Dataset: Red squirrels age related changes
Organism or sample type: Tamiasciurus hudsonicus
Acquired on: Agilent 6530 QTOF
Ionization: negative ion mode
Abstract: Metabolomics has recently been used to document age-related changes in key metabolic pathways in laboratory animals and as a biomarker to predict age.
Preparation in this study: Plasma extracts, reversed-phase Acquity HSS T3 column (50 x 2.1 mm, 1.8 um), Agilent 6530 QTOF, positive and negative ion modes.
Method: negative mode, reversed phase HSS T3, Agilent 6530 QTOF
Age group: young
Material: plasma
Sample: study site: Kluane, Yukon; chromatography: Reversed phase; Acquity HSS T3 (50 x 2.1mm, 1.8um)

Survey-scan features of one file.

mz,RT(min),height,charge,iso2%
245.128,4.20,3.3e3,-,-
265.075,4.23,1.9e3,1,-
248.035,4.29,2.5e3,-,-
157.049,4.29,1.8e3,-,-
343.102,4.29,2.8e3,-,-
131.071,4.32,2.1e3,-,-
222.076,4.33,9.7e3,1,-
175.024,4.33,2.2e3,-,-
305.041,4.34,3.8e3,-,-
405.041,4.34,1.9e3,-,-
337.054,4.35,1.0e4,1,-
539.140,4.35,5.0e3,1,8
327.025,4.35,4.9e3,1,37
561.123,4.35,2.4e3,1,-
158.081,4.36,4.5e3,-,-
401.108,4.37,4.1e3,1,-
155.017,4.39,1.9e3,-,-
242.048,4.39,2.1e3,-,-
245.009,4.44,2.3e3,-,-
295.046,4.44,3.3e3,1,-
254.928,4.44,2.9e3,-,-
265.035,4.44,2.1e3,-,-
343.084,4.44,1.7e3,-,-
289.898,4.45,2.2e3,-,-
349.087,4.46,1.9e3,-,-
187.014,4.47,7.4e3,1,35
275.104,4.47,2.5e3,-,-
291.894,4.48,2.4e3,-,-
147.065,4.48,1.7e3,-,-
145.043,4.49,3.8e3,1,-
305.035,4.50,1.6e3,-,-
369.083,4.52,3.7e3,-,-
343.100,4.53,2.1e3,-,-
137.024,4.54,4.7e3,-,-
153.019,4.58,2.3e3,-,-
205.839,4.58,1.7e3,-,-
278.016,4.59,4.9e3,-,-
174.956,4.63,4.6e3,-,-
197.032,4.67,1.7e3,-,-
259.129,4.70,5.6e3,1,-
131.071,4.72,2.4e3,-,-
245.009,4.74,2.4e3,-,-
178.977,4.74,1.9e3,-,-
273.007,4.76,9.3e3,1,-
203.002,4.76,8.0e3,-,-
109.066,4.79,2.4e3,-,-
249.088,4.80,9.3e3,1,-
158.081,4.81,1.8e3,-,-
401.109,4.83,7.3e3,1,-
197.042,4.84,1.1e4,1,-
257.819,4.84,5.7e3,1,38
259.011,4.84,2.0e3,-,-
147.065,4.85,2.6e3,-,-
398.083,4.85,1.8e3,-,-
255.822,4.86,5.6e3,-,-
482.140,4.86,1.8e3,1,-
85.067,4.86,1.6e3,-,-
281.101,4.87,7.9e3,1,-
308.113,4.88,1.2e4,1,-
289.897,4.88,4.5e3,-,-
187.014,4.88,3.8e3,-,-
245.006,4.88,3.2e3,-,-
291.894,4.89,3.9e3,-,-
313.093,4.89,2.9e3,1,-
392.066,4.90,2.0e3,1,-
531.136,4.91,3.0e3,1,-
525.119,4.91,2.2e3,1,-
305.921,4.91,1.7e3,-,-
236.009,4.92,1.0e4,1,35
195.810,4.92,8.2e3,-,-
199.804,4.92,4.5e3,-,-
303.924,4.92,2.7e3,-,-
481.974,4.92,1.7e3,1,74
197.807,4.93,9.6e3,-,-
134.061,4.93,9.1e3,-,-
342.887,4.93,6.7e3,1,12
580.131,4.93,3.7e3,1,-
308.008,4.93,2.1e3,-,-
574.114,4.93,1.7e3,-,-
324.074,4.93,1.7e3,-,-
441.061,4.93,1.7e3,-,-
557.260,4.94,6.9e3,1,-
437.049,4.94,2.0e3,-,-
398.904,4.94,1.9e3,-,-
447.078,4.94,1.8e3,-,-
261.044,4.95,2.8e3,-,-
314.026,4.95,1.7e3,-,-
488.140,4.96,1.7e3,-,-
175.062,4.98,2.0e3,-,-
529.108,4.99,2.4e3,1,-
164.836,4.99,2.9e3,-,-
287.023,5.01,5.1e3,1,-
369.082,5.03,5.0e3,1,-
343.104,5.04,9.0e3,1,6
323.135,5.04,1.8e3,1,-
121.029,5.07,5.9e3,1,-
151.040,5.08,2.8e3,-,-
341.090,5.08,2.0e3,-,-
233.008,5.12,2.1e3,-,-
203.084,5.13,2.4e3,-,-
293.114,5.17,7.8e3,1,-
205.012,5.19,1.9e3,-,-
222.076,5.20,3.4e3,1,-
815.239,5.24,8.1e3,1,10
769.233,5.24,5.5e3,1,11
805.209,5.24,3.1e3,1,43
383.098,5.26,2.0e3,-,-
159.066,5.28,3.7e3,-,-
274.011,5.34,1.8e3,-,-
263.103,5.34,2.7e3,1,-
259.109,5.35,5.3e3,1,106
273.008,5.37,1.2e4,-,-
151.039,5.37,2.4e3,-,-
479.120,5.38,2.0e3,-,-
262.910,5.45,2.5e3,-,-
261.902,5.45,2.2e3,-,-
152.035,5.45,1.8e3,-,-
197.020,5.45,4.0e3,-,-
194.996,5.46,5.1e3,1,-
297.065,5.46,4.5e3,1,-
266.996,5.46,2.2e3,-,-
204.033,5.46,1.9e3,-,-
264.908,5.47,1.7e3,-,-
201.076,5.47,1.7e3,-,-
163.040,5.51,5.3e3,1,-
357.120,5.51,4.9e3,1,-
203.092,5.55,1.9e3,-,-
187.007,5.58,2.7e3,1,-
278.114,5.61,2.7e3,1,-
383.097,5.63,2.0e3,-,-
285.132,5.65,2.4e3,-,-
199.058,5.65,1.0e4,1,-
59.015,5.65,5.8e3,-,-
563.234,5.65,3.2e3,1,-
341.087,5.65,2.9e3,-,-
431.156,5.66,1.1e4,1,6
189.030,5.66,4.2e3,-,-
191.025,5.66,2.0e3,-,-
477.161,5.67,4.6e3,1,-
545.148,5.67,1.9e3,1,-
547.166,5.72,1.8e3,1,-
265.075,5.73,1.2e4,1,9
336.072,5.74,1.9e3,-,-
260.054,5.75,4.5e3,-,-
165.022,5.75,3.2e3,-,-
257.819,5.75,2.1e3,-,-
228.044,5.75,2.1e3,-,-
367.065,5.76,3.5e3,1,-
255.822,5.76,2.2e3,-,-
151.040,5.80,3.3e3,-,-
211.064,5.80,2.7e3,-,-
197.025,5.85,1.9e3,-,-
279.000,5.86,5.2e3,1,-
159.066,5.88,8.8e3,1,-
181.049,5.88,2.1e3,-,-
121.029,5.90,1.8e3,-,-
314.080,5.93,3.3e3,1,27
188.092,5.95,3.0e3,-,-
279.053,5.95,3.0e3,-,-
173.082,5.96,2.6e3,-,-
417.204,6.04,3.2e3,1,35
427.233,6.04,1.8e3,-,-
143.071,6.04,1.8e3,-,-
397.114,6.07,2.1e3,1,-
170.081,6.10,2.3e3,-,-
261.048,6.12,2.1e3,-,-
197.028,6.20,2.0e3,-,-
457.154,6.20,1.7e3,1,-
230.996,6.24,2.5e3,-,-
316.096,6.25,3.1e3,-,-
189.030,6.30,2.7e3,-,-
199.058,6.30,4.5e3,-,-
265.075,6.33,8.7e3,1,-
784.150,6.33,2.9e3,1,-
220.061,6.33,2.6e3,1,-
417.206,6.34,2.0e3,1,39
245.049,6.35,4.3e3,1,-
179.048,6.36,2.5e3,-,-
341.125,6.39,3.3e3,-,-
179.053,6.40,1.7e3,-,-
321.060,6.42,2.1e3,-,-
135.045,6.43,5.1e3,-,-
397.106,6.50,3.4e3,1,52
158.117,6.50,2.4e3,-,-
199.058,6.50,5.0e3,-,-
429.120,6.50,1.9e3,1,-
203.091,6.53,1.6e3,-,-
189.029,6.54,2.9e3,-,-
191.025,6.55,1.8e3,-,-
190.050,6.56,1.8e3,-,-
249.088,6.60,1.1e4,-,-
317.075,6.60,1.6e3,-,-
437.090,6.61,1.9e3,-,-
320.027,6.62,5.7e3,-,-
247.064,6.63,2.1e3,-,-
59.015,6.64,3.7e3,-,-
233.043,6.65,9.3e3,1,-
353.101,6.65,3.3e3,1,-
223.014,6.66,5.7e3,-,-
225.011,6.66,1.7e3,-,-
